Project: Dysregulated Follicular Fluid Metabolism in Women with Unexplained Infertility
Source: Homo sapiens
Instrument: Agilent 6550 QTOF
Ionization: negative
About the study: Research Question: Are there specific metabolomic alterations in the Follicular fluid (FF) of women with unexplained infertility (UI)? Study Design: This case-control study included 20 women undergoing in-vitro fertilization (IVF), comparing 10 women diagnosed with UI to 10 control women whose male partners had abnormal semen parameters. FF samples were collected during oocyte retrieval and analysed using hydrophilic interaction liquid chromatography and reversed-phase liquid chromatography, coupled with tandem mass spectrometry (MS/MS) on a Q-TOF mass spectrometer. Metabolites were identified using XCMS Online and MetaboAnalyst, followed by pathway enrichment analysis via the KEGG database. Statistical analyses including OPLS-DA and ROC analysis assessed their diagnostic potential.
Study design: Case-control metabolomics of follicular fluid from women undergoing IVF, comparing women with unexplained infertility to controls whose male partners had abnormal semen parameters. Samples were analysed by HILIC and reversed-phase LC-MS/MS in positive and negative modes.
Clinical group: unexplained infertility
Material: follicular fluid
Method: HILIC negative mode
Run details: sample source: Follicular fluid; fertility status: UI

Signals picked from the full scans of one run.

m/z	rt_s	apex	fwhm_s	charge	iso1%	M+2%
425.2537	1214	6.6e2	27	-	-	-
745.5291	1214	6.5e2	19	-	-	-
368.2422	1218	1.3e3	291	-	-	-
327.0184	1218	9.7e2	24	-	-	-
467.3067	1218	9.6e2	82	-	-	-
619.0081	1218	6.3e2	25	-	-	-
389.1119	1221	1.2e3	113	-	-	-
941.0136	1221	9.6e2	44	-	-	-
788.9982	1221	8.9e2	27	-	-	-
513.1731	1221	6.9e2	12	-	-	-
859.0203	1224	8.9e2	58	-	-	-
936.0205	1224	6.8e2	14	-	-	-
430.1345	1226	1.2e3	176	-	-	-
330.0836	1226	1.1e3	74	-	-	-
318.0576	1226	1.0e3	50	-	-	-
800.0166	1229	1.2e3	57	-	-	-
777.0069	1229	1.1e3	123	-	-	-
753.0006	1229	1.1e3	23	-	-	-
811.0073	1229	1.0e3	185	-	-	-
942.0227	1229	7.4e2	14	-	-	-
504.9889	1232	1.3e3	46	-	-	-
528.9973	1232	1.2e3	74	-	-	-
676.9974	1232	1.2e3	23	-	-	-
703.0096	1232	1.2e3	164	-	-	-
659.0014	1232	1.2e3	88	-	-	-
791.0129	1232	1.2e3	136	-	-	-
564.9865	1232	1.2e3	42	-	-	-
590.9986	1232	1.1e3	87	-	-	-
573.0000	1232	1.1e3	43	-	-	-
632.9969	1232	1.1e3	60	-	-	-
714.9973	1232	1.1e3	29	-	-	-
662.9991	1232	1.1e3	47	-	-	-
606.9932	1232	1.0e3	20	-	-	-
681.0073	1232	1.0e3	46	-	-	-
609.0004	1232	1.0e3	93	-	-	-
582.9874	1232	1.0e3	17	-	-	-
528.2175	1232	9.3e2	63	-	-	-
954.0210	1232	7.0e2	17	-	-	-
881.0210	1234	1.5e3	127	-	-	-
406.9733	1234	1.5e3	11	-	-	-
532.9850	1234	1.4e3	32	-	-	-
611.0001	1234	1.4e3	54	-	-	-
620.9998	1234	1.4e3	66	-	-	-
496.9950	1234	1.3e3	49	-	-	-
643.0008	1234	1.3e3	147	-	-	-
761.0038	1234	1.3e3	91	1	68	-
679.0002	1234	1.2e3	60	-	-	-
787.0098	1234	1.2e3	160	-	-	-
236.1014	1234	1.2e3	62	-	-	-
769.0014	1234	1.2e3	46	-	-	-
693.0068	1234	1.2e3	112	-	-	-
737.0053	1234	1.2e3	125	-	-	-
576.9969	1234	1.2e3	42	-	-	-
653.0031	1234	1.2e3	46	-	-	-
664.9999	1234	1.2e3	64	-	-	-
556.9967	1234	1.2e3	67	-	-	-
619.0017	1234	1.1e3	63	-	-	-
486.9952	1234	1.1e3	41	-	-	-
685.0037	1234	1.1e3	80	-	-	-
727.0003	1234	1.1e3	29	-	-	-
508.9969	1234	1.0e3	65	-	-	-
498.9843	1234	1.0e3	18	-	-	-
387.0957	1234	9.0e2	214	-	-	-
850.0173	1234	8.1e2	38	-	-	-
764.0149	1234	7.6e2	21	-	-	-
400.9809	1237	1.7e3	32	-	-	-
895.0181	1237	1.7e3	48	-	-	-
546.9934	1237	1.6e3	59	-	-	-
566.9991	1237	1.5e3	74	-	-	-
356.9770	1237	1.5e3	21	-	-	-
596.9911	1237	1.5e3	35	-	-	-
482.9836	1237	1.5e3	41	-	-	-
644.9981	1237	1.3e3	29	-	-	-
907.0145	1237	1.3e3	65	-	-	-
559.0016	1237	1.3e3	48	-	-	-
793.0086	1237	1.3e3	73	-	-	-
721.0002	1237	1.3e3	136	-	-	-
671.0011	1237	1.3e3	101	-	-	-
687.0060	1237	1.3e3	126	-	-	-
827.0196	1237	1.2e3	175	-	-	-
450.9826	1237	1.2e3	41	-	-	-
815.0143	1237	1.2e3	71	-	-	-
466.9967	1237	1.1e3	52	-	-	-
548.9932	1237	1.1e3	43	-	-	-
512.9936	1237	1.1e3	49	-	-	-
472.9837	1237	1.1e3	18	-	-	-
931.0160	1237	1.1e3	60	-	-	-
602.9898	1237	1.0e3	29	-	-	-
914.0239	1237	1.0e3	63	-	-	-
956.0234	1237	9.9e2	29	-	-	-
804.0156	1237	9.9e2	39	-	-	-
856.0173	1237	9.0e2	18	-	-	-
424.0898	1237	8.8e2	163	-	-	-
864.0207	1237	8.3e2	29	-	-	-
390.9778	1240	1.7e3	24	-	-	-
420.9880	1240	1.6e3	42	-	-	-
819.0142	1240	1.6e3	56	-	-	-
414.9938	1240	1.5e3	40	-	-	-
578.9973	1240	1.5e3	54	-	-	-
422.9844	1240	1.5e3	35	-	-	-
432.9867	1240	1.5e3	43	-	-	-
781.0116	1240	1.4e3	106	-	-	-
340.9816	1240	1.4e3	22	-	-	-
520.9860	1240	1.4e3	54	-	-	-
785.0092	1240	1.3e3	116	-	-	-
562.9917	1240	1.3e3	26	-	-	-
725.0074	1240	1.3e3	219	-	-	-
765.0105	1240	1.3e3	86	-	-	-
430.9906	1240	1.3e3	45	-	-	-
689.0060	1240	1.3e3	110	-	-	-
639.0008	1240	1.2e3	43	-	-	-
598.9978	1240	1.2e3	40	-	-	-
544.9936	1240	1.2e3	62	-	-	-
661.0010	1240	1.2e3	259	-	-	-
961.0185	1240	1.2e3	56	-	-	-
440.9771	1240	1.1e3	35	-	-	-
613.0004	1240	1.1e3	54	-	-	-
729.0130	1240	1.1e3	94	-	-	-
641.0013	1240	1.1e3	90	-	-	-
603.0010	1240	1.1e3	86	-	-	-
697.0032	1240	1.1e3	36	-	-	-
442.9940	1240	1.0e3	40	-	-	-
522.9838	1240	1.0e3	26	-	-	-
536.9962	1240	9.8e2	29	-	-	-
862.0169	1240	9.7e2	30	-	-	-
922.0250	1240	9.6e2	36	-	-	-
852.0194	1240	9.5e2	23	-	-	-
540.9952	1240	9.4e2	63	-	-	-
494.9968	1240	9.2e2	60	-	-	-
478.9908	1240	9.0e2	21	-	-	-
898.0261	1240	8.8e2	40	-	-	-
582.9966	1240	8.6e2	13	-	-	-
938.0237	1240	8.5e2	24	-	-	-
343.0701	1240	8.1e2	35	-	-	-
844.0162	1240	8.0e2	40	-	-	-
750.0086	1240	7.8e2	26	-	-	-
514.9912	1244	1.4e3	56	-	-	-
853.0111	1244	1.4e3	67	-	-	-
735.0043	1244	1.3e3	80	-	-	-
534.9947	1244	1.3e3	78	-	-	-
593.0006	1244	1.2e3	79	-	-	-
709.0046	1244	1.2e3	64	-	-	-
795.0128	1244	1.2e3	78	-	-	-
607.0033	1244	1.2e3	38	-	-	-
859.0068	1244	1.2e3	18	-	-	-
985.0200	1244	1.2e3	35	-	-	-
552.9957	1244	1.2e3	49	-	-	-
558.9953	1244	1.2e3	52	-	-	-
949.0218	1244	1.2e3	70	-	-	-
763.0086	1244	1.2e3	75	-	-	-
805.0128	1244	1.1e3	115	1	79	-
448.9852	1244	1.1e3	18	-	-	-
637.0084	1244	1.1e3	36	-	-	-
595.0015	1244	1.1e3	75	-	-	-
492.9920	1244	1.1e3	18	-	-	-
478.9990	1244	1.1e3	57	-	-	-
404.9923	1244	1.1e3	25	-	-	-
406.9786	1244	1.1e3	26	-	-	-
554.9931	1244	1.0e3	21	-	-	-
542.9996	1244	1.0e3	31	-	-	-
880.0208	1244	1.0e3	31	-	-	-
651.0086	1244	1.0e3	42	-	-	-
994.0330	1244	9.0e2	31	-	-	-
215.0240	1244	8.5e2	59	-	-	-
470.9857	1247	1.7e3	46	-	-	-
484.9948	1247	1.7e3	39	-	-	-
348.9887	1247	1.5e3	42	-	-	-
398.9861	1247	1.4e3	27	-	-	-
673.0046	1247	1.4e3	102	-	-	-
372.9874	1247	1.3e3	43	-	-	-
839.0155	1247	1.3e3	143	-	-	-
584.9960	1247	1.3e3	81	-	-	-
561.0009	1247	1.3e3	143	-	-	-
711.0033	1247	1.3e3	50	-	-	-
290.9843	1247	1.3e3	40	-	-	-
753.0091	1247	1.3e3	40	-	-	-
316.9830	1247	1.2e3	56	-	-	-
699.0058	1247	1.2e3	70	-	-	-
635.0040	1247	1.2e3	52	-	-	-
412.9954	1247	1.2e3	27	-	-	-
777.0136	1247	1.1e3	67	1	69	-
656.9994	1247	1.1e3	99	-	-	-
964.0237	1247	1.1e3	46	-	-	-
604.9956	1247	1.1e3	29	-	-	-
498.9932	1247	1.1e3	43	-	-	-
510.9983	1247	1.0e3	81	-	-	-
454.9909	1247	1.0e3	48	-	-	-
832.0177	1247	9.5e2	47	-	-	-
384.9903	1247	8.2e2	18	-	-	-
958.0234	1247	7.4e2	21	-	-	-
817.0140	1250	1.5e3	166	-	-	-
446.9979	1250	1.4e3	40	-	-	-
869.0214	1250	1.4e3	36	1	63	-
328.9851	1250	1.4e3	25	-	-	-
312.9909	1250	1.3e3	14	-	-	-
825.0134	1250	1.3e3	63	-	-	-
575.0013	1250	1.3e3	122	-	-	-
402.9945	1250	1.2e3	48	-	-	-
516.9966	1250	1.2e3	30	-	-	-
727.0134	1250	1.1e3	94	-	-	-
